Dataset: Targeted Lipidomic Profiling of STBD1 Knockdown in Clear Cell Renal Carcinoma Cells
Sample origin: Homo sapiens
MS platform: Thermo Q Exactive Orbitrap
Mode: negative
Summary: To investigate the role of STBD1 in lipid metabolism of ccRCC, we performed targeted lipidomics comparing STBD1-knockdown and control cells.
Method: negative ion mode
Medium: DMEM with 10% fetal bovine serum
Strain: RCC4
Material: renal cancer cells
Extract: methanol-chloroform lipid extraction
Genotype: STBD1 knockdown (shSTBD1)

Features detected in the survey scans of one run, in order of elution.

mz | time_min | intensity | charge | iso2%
552.1207 | 17.55 | 2.7e4 | - | -
382.2836 | 17.55 | 1.5e4 | - | -
504.8475 | 17.58 | 1.4e4 | - | -
643.7891 | 17.58 | 1.4e4 | - | -
210.0768 | 17.58 | 1.2e4 | - | -
806.6270 | 17.61 | 1.2e4 | - | -
579.8726 | 17.63 | 1.5e4 | - | -
356.9111 | 17.63 | 1.3e4 | - | -
269.1395 | 17.66 | 1.3e4 | - | -
277.1446 | 17.66 | 1.3e4 | - | -
497.1385 | 17.66 | 1.2e4 | - | -
259.8162 | 17.68 | 3.2e4 | - | -
473.2830 | 17.71 | 1.0e5 | 1 | -
473.3063 | 17.71 | 4.1e4 | - | -
294.9506 | 17.71 | 3.4e4 | - | -
487.3222 | 17.71 | 2.6e4 | - | -
216.7802 | 17.71 | 2.1e4 | - | -
1101.8773 | 17.71 | 1.8e4 | 1 | -
489.2779 | 17.71 | 1.6e4 | - | -
212.7854 | 17.71 | 1.3e4 | - | -
422.2304 | 17.71 | 1.2e4 | - | -
255.8222 | 17.74 | 8.7e4 | - | -
764.7713 | 17.79 | 2.4e4 | - | -
295.1822 | 17.82 | 1.2e4 | - | -
309.2075 | 17.84 | 1.5e4 | - | -
429.2808 | 17.84 | 1.4e4 | - | -
213.0765 | 17.87 | 1.8e4 | - | -
301.8634 | 17.90 | 1.2e4 | - | -
436.8601 | 17.92 | 1.5e4 | - | -
554.1174 | 17.95 | 2.0e4 | - | -
255.1238 | 17.95 | 1.3e4 | - | -
419.1225 | 17.95 | 1.2e4 | - | -
639.8567 | 18.00 | 1.2e4 | - | -
257.8192 | 18.03 | 8.6e4 | - | -
289.1295 | 18.03 | 1.4e4 | - | -
208.0975 | 18.03 | 1.4e4 | - | -
208.8448 | 18.06 | 1.5e4 | - | -
1465.9680 | 18.06 | 1.2e4 | - | -
367.2448 | 18.08 | 1.6e4 | - | -
822.7297 | 18.08 | 1.6e4 | - | -
448.8394 | 18.08 | 1.2e4 | - | -
303.1452 | 18.08 | 1.2e4 | - | -
812.7016 | 18.11 | 1.4e4 | - | -
361.8728 | 18.11 | 1.3e4 | - | -
427.8626 | 18.11 | 1.2e4 | - | -
422.2303 | 18.14 | 1.5e4 | - | -
594.1677 | 18.16 | 1.2e4 | - | -
590.6780 | 18.19 | 1.5e4 | - | -
237.1083 | 18.19 | 1.4e4 | - | -
379.2688 | 18.22 | 5.3e4 | - | -
518.8239 | 18.22 | 1.3e4 | - | -
575.8636 | 18.22 | 1.3e4 | - | -
436.0669 | 18.22 | 1.3e4 | - | -
265.1481 | 18.24 | 1.2e5 | - | -
283.1705 | 18.24 | 6.1e4 | - | -
325.1846 | 18.24 | 1.9e4 | - | -
369.2408 | 18.24 | 1.2e4 | - | -
241.1444 | 18.27 | 2.3e4 | - | -
270.1583 | 18.27 | 1.5e4 | - | -
419.1222 | 18.30 | 1.5e4 | - | -
230.8996 | 18.32 | 4.2e4 | - | -
380.2718 | 18.32 | 1.5e4 | - | -
363.8076 | 18.32 | 1.2e4 | - | -
734.6842 | 18.32 | 1.2e4 | - | -
219.0870 | 18.40 | 1.4e4 | - | -
294.9507 | 18.40 | 1.2e4 | - | -
222.1577 | 18.40 | 1.2e4 | - | -
354.8491 | 18.43 | 5.4e4 | - | -
299.2593 | 18.45 | 2.9e4 | - | -
218.8737 | 18.45 | 2.4e4 | - | -
328.7569 | 18.45 | 1.7e4 | - | -
350.1258 | 18.45 | 1.4e4 | - | -
421.2269 | 18.48 | 5.2e4 | - | -
470.7664 | 18.48 | 2.4e4 | - | -
830.7602 | 18.48 | 1.2e4 | - | -
464.7317 | 18.51 | 1.9e4 | - | -
314.2421 | 18.51 | 1.6e4 | - | -
822.7301 | 18.51 | 1.3e4 | - | -
317.9657 | 18.51 | 1.2e4 | - | -
346.8174 | 18.53 | 2.9e4 | - | -
596.7124 | 18.53 | 1.6e4 | - | -
272.7952 | 18.53 | 1.5e4 | - | -
210.0768 | 18.53 | 1.2e4 | - | -
538.0565 | 18.53 | 1.2e4 | - | -
212.7855 | 18.56 | 1.3e4 | - | -
351.1347 | 18.58 | 2.7e4 | - | -
201.8016 | 18.58 | 2.5e4 | - | -
309.1717 | 18.58 | 1.6e4 | - | -
209.0814 | 18.58 | 1.4e4 | - | -
344.8855 | 18.61 | 5.0e4 | - | -
462.7348 | 18.61 | 2.1e4 | - | -
297.8171 | 18.61 | 1.8e4 | - | -
674.7286 | 18.61 | 1.8e4 | - | -
326.7598 | 18.61 | 1.6e4 | - | -
454.7031 | 18.61 | 1.4e4 | - | -
210.8482 | 18.61 | 1.4e4 | - | -
271.1554 | 18.61 | 1.2e4 | - | -
405.2678 | 18.61 | 1.2e4 | - | -
557.7412 | 18.64 | 1.2e4 | - | -
472.7635 | 18.66 | 3.7e4 | - | -
